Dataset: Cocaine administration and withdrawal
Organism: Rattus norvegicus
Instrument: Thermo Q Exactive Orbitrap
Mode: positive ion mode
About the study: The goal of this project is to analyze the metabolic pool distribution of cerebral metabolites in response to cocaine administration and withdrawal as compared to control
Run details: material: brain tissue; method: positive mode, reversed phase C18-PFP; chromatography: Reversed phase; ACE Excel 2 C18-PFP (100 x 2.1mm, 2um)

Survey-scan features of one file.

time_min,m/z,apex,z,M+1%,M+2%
2.64,717.5,7.6e4,-,-,-
2.64,775.1,5.3e4,1,78,-
2.64,587.6,4.1e4,-,-,-
2.64,327.2,3.4e4,-,-,-
2.65,195.9,1.5e5,-,-,-
2.65,568.7,9.9e4,-,-,-
2.65,569.9,7.7e4,1,28,-
2.65,921.0,4.8e4,-,-,-
2.65,908.8,4.4e4,-,-,-
2.65,581.7,3.8e4,1,57,-
2.65,595.7,3.4e4,1,28,-
2.65,691.1,1.3e5,1,38,-
2.65,834.7,1.3e5,-,-,-
2.65,966.3,1.0e5,1,46,-
2.65,569.4,6.9e4,1,47,-
2.65,720.1,6.1e4,-,-,-
2.65,707.1,3.9e4,-,-,-
2.65,600.3,3.8e4,-,-,-
2.65,518.9,3.7e4,-,-,-
2.66,375.2,5.1e4,1,36,22
2.66,654.6,3.9e4,-,-,-
2.66,469.7,3.3e4,-,-,-
2.66,757.0,9.7e4,-,-,-
2.66,502.2,9.0e4,-,-,-
2.66,784.6,8.9e4,-,-,-
2.66,765.3,7.1e4,1,72,-
2.66,675.8,3.4e4,-,-,-
2.67,757.6,6.2e4,1,57,18
2.67,267.3,4.4e4,-,-,-
2.67,526.4,4.4e4,-,-,-
2.67,872.2,4.2e4,-,-,-
2.67,161.2,3.3e4,-,-,-
2.67,250.4,3.0e4,-,-,-
2.68,489.2,9.8e4,1,35,16
2.68,836.3,3.5e4,1,83,-
2.68,753.4,3.2e4,-,-,-
2.68,502.6,8.9e4,-,-,-
2.68,262.1,4.6e4,-,-,-
2.68,391.0,4.4e4,-,-,-
2.68,273.1,3.3e4,-,-,-
